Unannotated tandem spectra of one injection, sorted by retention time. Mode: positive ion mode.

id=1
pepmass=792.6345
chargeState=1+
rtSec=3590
#M/Z | Intensity
774.6726 | 10
749.4650 | 16
651.6288 | 312
630.6277 | 14
612.6480 | 22
607.6716 | 26
185.9784 | 80
184.9823 | 264
183.9716 | 999

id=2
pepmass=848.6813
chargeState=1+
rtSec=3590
#M/Z | Intensity
805.4933 | 24
645.4633 | 24
617.5880 | 23
579.3770 | 23
485.0799 | 28
395.9794 | 21
348.8177 | 22
339.6663 | 20
297.7607 | 27
295.7208 | 23
289.2489 | 21
281.9065 | 24
254.0411 | 24
248.2951 | 25
201.1990 | 22
184.0728 | 999
167.9792 | 60
99.9423 | 23

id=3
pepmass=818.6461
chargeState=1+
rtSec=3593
#M/Z | Intensity
818.6462 | 110
186.0772 | 83
185.0766 | 211
184.0728 | 999
124.9996 | 29

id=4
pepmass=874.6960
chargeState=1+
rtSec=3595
#M/Z | Intensity
857.6188 | 150
856.6495 | 226
829.9772 | 82
818.5679 | 74
815.5614 | 401
814.6019 | 999
813.5668 | 117
803.5312 | 50
788.3173 | 67
787.5704 | 259
785.6396 | 134
775.8696 | 114
772.7600 | 140
733.6824 | 117
727.5613 | 112
716.9001 | 116
708.9336 | 119
689.5732 | 930
669.4686 | 129
651.7141 | 72
637.4434 | 106
635.2400 | 134
617.3871 | 88
610.7652 | 90
574.5442 | 56
564.2048 | 120
504.3147 | 173
489.5426 | 146
479.4601 | 75
449.3833 | 78
438.5356 | 36
286.0345 | 81
246.0985 | 94

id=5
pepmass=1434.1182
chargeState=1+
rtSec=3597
#M/Z | Intensity
1416.6873 | 17
1415.8766 | 62
1375.2045 | 22
1311.3717 | 22
1293.0764 | 24
1138.7872 | 16
1042.9714 | 25
980.9226 | 271
954.9290 | 181
952.8905 | 28
926.7983 | 152
826.5809 | 12
811.5177 | 10
799.4281 | 11
784.4402 | 11
740.7650 | 11
731.3312 | 52
730.5837 | 999
728.6812 | 13
712.4884 | 19
704.6918 | 490
703.6368 | 54
686.7464 | 36
684.4549 | 12
666.6204 | 11
652.3655 | 18
640.6317 | 24
622.5020 | 14
607.5054 | 21
589.6595 | 84
563.6411 | 205
392.4020 | 475
390.9791 | 11
364.3037 | 128
339.3616 | 72
313.3206 | 70

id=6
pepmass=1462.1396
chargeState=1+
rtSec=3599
#M/Z | Intensity
1443.9591 | 34
1419.0824 | 17
1321.4329 | 31
982.9432 | 237
981.9460 | 181
981.2028 | 58
954.8439 | 78
953.8658 | 53
757.5040 | 21
756.6320 | 38
733.2568 | 29
732.6144 | 566
731.5732 | 999
730.6978 | 510
716.4520 | 17
714.6913 | 46
713.7305 | 25
712.5497 | 60
711.4991 | 17
591.6439 | 78
590.6340 | 195
589.6261 | 118
565.4865 | 29
555.5381 | 17
491.5288 | 19
394.3316 | 49
393.4164 | 252
392.3552 | 364
391.3930 | 31
368.3970 | 52
367.4058 | 56
366.2112 | 20
365.2478 | 34
364.3441 | 168
340.3343 | 60
339.3541 | 105

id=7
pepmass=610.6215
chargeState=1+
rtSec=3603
#M/Z | Intensity
607.9659 | 64
428.7446 | 75
371.1721 | 62
355.0688 | 999
326.9503 | 53
299.0623 | 134
285.0088 | 312
281.0503 | 134
239.0944 | 95
221.0837 | 243
220.1345 | 54
163.1213 | 64
149.0444 | 92
136.0936 | 60
127.9728 | 51
117.1336 | 57

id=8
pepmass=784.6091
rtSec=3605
#M/Z | Intensity
769.5134 | 16
766.7104 | 66
740.7407 | 16
725.5204 | 72
686.7328 | 35
664.6272 | 34
661.6156 | 72
643.6957 | 82
642.6775 | 26
624.1962 | 13
623.3417 | 27
622.6317 | 317
621.5901 | 222
615.6610 | 12
606.7511 | 55
605.7164 | 33
604.6266 | 999
603.6046 | 277
602.6833 | 76
592.5963 | 82
591.7059 | 20
590.9231 | 15
520.2181 | 13
488.2899 | 11
460.0244 | 30
459.2730 | 22
400.2958 | 21
336.2719 | 16
321.3254 | 10
293.2699 | 17
282.2546 | 12
266.1882 | 13

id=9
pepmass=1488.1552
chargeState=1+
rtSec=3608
#M/Z | Intensity
1470.0818 | 199
1443.9282 | 54
1430.1742 | 66
1347.2076 | 75
1008.7822 | 292
1007.6222 | 400
980.6934 | 189
979.6692 | 134
865.4036 | 83
837.2445 | 185
822.5450 | 67
801.5543 | 82
782.0145 | 53
759.3331 | 78
758.6929 | 999
757.7042 | 899
756.7826 | 587
756.1547 | 223
754.9814 | 60
742.7205 | 55
732.5905 | 437
731.6683 | 618
730.6567 | 375
715.6525 | 55
641.6283 | 129
616.9784 | 168
615.3167 | 82
590.6040 | 73
589.5675 | 99
466.2968 | 53
394.2336 | 70
393.3458 | 310
392.3571 | 306
391.3425 | 365
390.1924 | 340
368.4065 | 125

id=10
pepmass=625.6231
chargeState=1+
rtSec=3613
#M/Z | Intensity
608.3740 | 78
607.5773 | 999
597.4719 | 93
589.7234 | 62
567.7144 | 683
566.6973 | 342
551.5363 | 63
545.4103 | 146
493.5018 | 98
485.3758 | 163
461.8628 | 85
439.2061 | 67
426.6914 | 134
416.2964 | 125
411.3669 | 63
407.4091 | 76
370.2336 | 234
369.2176 | 273
356.1172 | 161
355.0592 | 60
341.2741 | 145
339.3294 | 930
303.1313 | 65
298.1462 | 91
285.1935 | 61
279.2537 | 116
269.2770 | 197
267.2681 | 89
265.1566 | 62
261.2262 | 203
235.0579 | 79
229.1826 | 97
221.1224 | 63
213.1623 | 67
191.0843 | 155
173.1988 | 71

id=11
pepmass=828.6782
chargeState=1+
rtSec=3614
#M/Z | Intensity
819.6427 | 28
819.0100 | 20
811.8184 | 55
810.6367 | 999
792.8500 | 19
786.4333 | 35
785.5194 | 377
769.5950 | 146
748.6268 | 14
741.5356 | 27
730.7694 | 18
687.7112 | 547
686.6367 | 57
685.7070 | 77
680.1221 | 39
667.6279 | 20
666.6405 | 84
655.8397 | 13
654.5259 | 13
653.5381 | 21
652.7800 | 13
648.6497 | 73
647.6777 | 32
643.8242 | 44
630.7762 | 22
568.4922 | 12
546.2036 | 29
517.3682 | 48
465.4050 | 16
458.6842 | 14
437.5351 | 20
414.2850 | 37
365.2540 | 13
243.1955 | 19
184.0763 | 180
175.0774 | 16

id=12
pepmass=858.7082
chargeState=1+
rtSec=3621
#M/Z | Intensity
793.6558 | 60
754.4043 | 67
707.5498 | 55
688.2234 | 61
620.5919 | 106
602.5875 | 330
590.5889 | 182
576.5450 | 61
315.3176 | 59
264.2676 | 999
252.2688 | 205
207.9976 | 144
184.0729 | 141
151.8360 | 58
143.8298 | 52

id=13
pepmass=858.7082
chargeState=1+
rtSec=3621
#M/Z | Intensity
800.7772 | 108
799.8287 | 18
783.5463 | 19
782.6062 | 999
771.5687 | 15
673.5884 | 60
638.5289 | 32
620.6906 | 133
602.7529 | 20
208.1085 | 12

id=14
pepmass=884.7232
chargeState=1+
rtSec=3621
#M/Z | Intensity
730.4311 | 36
723.7935 | 44
700.7171 | 39
666.6961 | 40
646.4299 | 40
628.5887 | 55
602.7102 | 39
602.5807 | 57
355.0126 | 36
294.6934 | 36
282.2795 | 109
264.2677 | 999
252.2668 | 166
228.9938 | 47
179.0416 | 36
158.0091 | 40
146.1482 | 35
139.1177 | 34
113.0264 | 34
97.9812 | 32

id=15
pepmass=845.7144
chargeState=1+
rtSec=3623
#M/Z | Intensity
187.0811 | 24
186.0773 | 177
185.0764 | 283
184.0728 | 999
124.9993 | 28

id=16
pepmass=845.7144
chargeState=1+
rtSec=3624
#M/Z | Intensity
836.8215 | 137
827.7781 | 463
810.6281 | 256
803.7833 | 87
797.7484 | 174
789.3812 | 109
725.4325 | 136
705.5330 | 123
700.6882 | 76
683.7474 | 90
675.6829 | 77
655.6431 | 171
607.6732 | 112
603.4435 | 146
593.1936 | 100
589.8831 | 102
579.4430 | 135
521.6686 | 58
506.4351 | 160
466.2575 | 97
187.1043 | 284
186.2387 | 294
184.9921 | 225
184.0793 | 999

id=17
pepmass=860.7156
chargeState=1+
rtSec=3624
#M/Z | Intensity
842.6655 | 27
804.5649 | 11
802.8064 | 161
801.6959 | 49
800.8163 | 12
785.6299 | 27
784.6849 | 999
783.8212 | 185
773.6179 | 12
716.7377 | 10
677.7545 | 22
675.5077 | 23
640.5203 | 66
636.9666 | 17
622.6872 | 126
621.7551 | 38
604.5085 | 19
576.6461 | 27
368.7673 | 15
184.0162 | 16

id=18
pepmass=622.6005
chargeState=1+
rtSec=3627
#M/Z | Intensity
622.6028 | 100
604.5923 | 161
592.5938 | 34
358.3597 | 17
357.3543 | 27
339.3448 | 14
284.2845 | 103
283.2817 | 238
282.2785 | 145
266.2744 | 396
265.2712 | 999
264.2679 | 698
254.2744 | 92
253.2712 | 273
252.2678 | 204
249.2458 | 11
248.2459 | 16
136.1194 | 18
135.1166 | 35
123.1165 | 16
122.1044 | 27
121.1006 | 38
111.1166 | 17
110.1041 | 11
109.1012 | 30
107.0853 | 21
97.1009 | 19
96.0891 | 10
95.0853 | 40
93.0698 | 20

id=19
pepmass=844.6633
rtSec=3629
#M/Z | Intensity
826.7615 | 41
814.8079 | 20
800.6233 | 11
788.3652 | 58
682.4595 | 19
659.7738 | 11
622.4614 | 10
580.5264 | 26
579.5100 | 22
506.4699 | 37
486.2971 | 12
466.5127 | 60
401.2687 | 28
186.0854 | 88
184.9678 | 261
183.9948 | 999

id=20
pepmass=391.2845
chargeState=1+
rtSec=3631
#M/Z | Intensity
373.2712 | 38
295.0856 | 27
294.2518 | 999
293.3135 | 327
279.2202 | 35
148.9073 | 14
143.0971 | 11
141.0036 | 12
137.1092 | 13

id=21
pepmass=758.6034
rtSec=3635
#M/Z | Intensity
740.6125 | 129
722.7279 | 151
661.6729 | 999
660.3787 | 117
639.7505 | 91
617.8710 | 600
553.3040 | 125
544.4359 | 89
537.8892 | 176
505.1202 | 110
476.5768 | 69
463.1721 | 283
448.2182 | 164
421.3327 | 74
419.3235 | 144
392.3484 | 107
391.2246 | 78
390.2868 | 87
371.4247 | 90
368.2713 | 90
367.4028 | 111
366.3622 | 157
365.1092 | 205
335.2732 | 174
333.3431 | 91
320.2014 | 171
295.3389 | 83
294.1894 | 70
191.0640 | 66
184.0815 | 280

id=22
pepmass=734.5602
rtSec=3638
#M/Z | Intensity
716.7594 | 14
594.6163 | 15
593.6136 | 815
592.6110 | 140
591.6416 | 76
496.4898 | 14
357.0766 | 35
184.9760 | 17
184.0148 | 999
166.0548 | 15

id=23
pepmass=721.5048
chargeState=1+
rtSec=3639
#M/Z | Intensity
705.0426 | 132
703.5773 | 536
686.6233 | 244
685.6107 | 360
676.5997 | 387
675.7323 | 422
669.6865 | 126
665.5935 | 116
662.7827 | 209
649.4331 | 537
641.8412 | 135
631.6265 | 163
623.5535 | 907
622.5492 | 184
613.6604 | 133
601.5824 | 136
597.7300 | 162
592.6287 | 201
587.5690 | 205
580.6516 | 202
578.5308 | 188
537.5819 | 297
533.6588 | 167
516.2383 | 126
497.4279 | 126
495.5400 | 115
477.4274 | 208
465.4038 | 169
421.3920 | 159
409.2979 | 196
408.3904 | 161
371.1043 | 127
327.2267 | 154
227.0125 | 180
185.0535 | 124
184.1180 | 999

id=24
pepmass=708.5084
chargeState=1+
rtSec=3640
#M/Z | Intensity
690.4270 | 13
664.4299 | 13
663.4545 | 999
608.7227 | 13
607.3972 | 29
451.3475 | 16
436.3521 | 10
184.0085 | 14

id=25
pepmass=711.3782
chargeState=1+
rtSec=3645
#M/Z | Intensity
694.3411 | 619
693.4431 | 120
692.4136 | 36
666.4873 | 146
665.5653 | 95
664.6627 | 11
613.6584 | 16
591.6890 | 37
339.9519 | 253
337.3172 | 999
319.3238 | 197
223.2349 | 10

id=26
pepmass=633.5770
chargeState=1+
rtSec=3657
#M/Z | Intensity
615.6509 | 189
614.6398 | 589
613.7865 | 33
602.6066 | 75
577.5565 | 53
559.5604 | 207
349.2422 | 433
331.3568 | 51
325.3427 | 25
323.3499 | 23
321.2574 | 31
295.1186 | 21
293.2306 | 999
283.2859 | 22
282.3002 | 21
275.2442 | 210
267.1938 | 312
266.2036 | 126
265.2019 | 332
264.2069 | 162
251.2408 | 21
249.2002 | 65
237.1643 | 27
193.1998 | 41
179.0895 | 30
165.0807 | 36
163.0360 | 34
151.0302 | 37
149.0287 | 39
137.0678 | 31
135.0798 | 35

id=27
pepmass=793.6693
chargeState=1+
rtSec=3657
#M/Z | Intensity
615.6271 | 21
614.6229 | 13
613.6113 | 10
283.2824 | 72
282.2790 | 161
266.2741 | 32
265.2718 | 462
264.2686 | 999
253.2723 | 68
252.2687 | 167
135.1169 | 13
121.1012 | 16
109.1012 | 14
95.0856 | 21

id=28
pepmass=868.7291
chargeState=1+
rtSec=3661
#M/Z | Intensity
810.6792 | 597
809.1439 | 13
805.6113 | 17
793.8535 | 16
792.7388 | 999
683.7235 | 15
648.6397 | 93
630.6781 | 137
184.0213 | 105

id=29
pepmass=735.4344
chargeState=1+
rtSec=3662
#M/Z | Intensity
726.7876 | 10
719.4283 | 308
718.4994 | 130
717.7609 | 82
693.7050 | 10
691.3427 | 43
498.5374 | 19
479.3831 | 20
455.4822 | 12
423.3439 | 16
380.3909 | 537
379.3570 | 379
371.0113 | 20
362.3746 | 169
361.4374 | 97
323.0399 | 42
322.0509 | 180
292.3348 | 12
185.9567 | 34
185.1124 | 158
183.9937 | 999

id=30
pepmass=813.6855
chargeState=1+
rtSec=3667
#M/Z | Intensity
796.7959 | 25
795.7548 | 810
783.7440 | 14
777.8529 | 21
754.6207 | 92
751.8547 | 33
743.9484 | 26
726.5356 | 58
716.7286 | 13
715.5961 | 259
713.4965 | 31
687.9390 | 18
672.4424 | 12
664.1234 | 27
651.8185 | 21
633.8683 | 50
633.1379 | 35
629.5060 | 15
628.5619 | 189
616.9532 | 13
606.2319 | 87
557.5350 | 11
531.4178 | 12
528.3162 | 17
443.4626 | 17
387.2950 | 39
350.3144 | 14
283.3214 | 15
225.1851 | 13
211.1755 | 12
207.9314 | 21
183.9580 | 999

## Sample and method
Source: Mus musculus
Instrument: LTQ Orbitrap Velos
Study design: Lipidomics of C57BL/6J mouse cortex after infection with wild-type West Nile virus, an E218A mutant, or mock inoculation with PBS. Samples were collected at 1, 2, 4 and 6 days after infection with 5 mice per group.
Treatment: wild-type West Nile virus
Extract: MPLEx chloroform/methanol, lipid phase
Strain: C57BL/6J
Material: brain cortex
Method: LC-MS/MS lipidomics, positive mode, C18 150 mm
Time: 4 days
Dataset: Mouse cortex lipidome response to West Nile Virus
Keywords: omics, lipidomics, WNV
MassIVE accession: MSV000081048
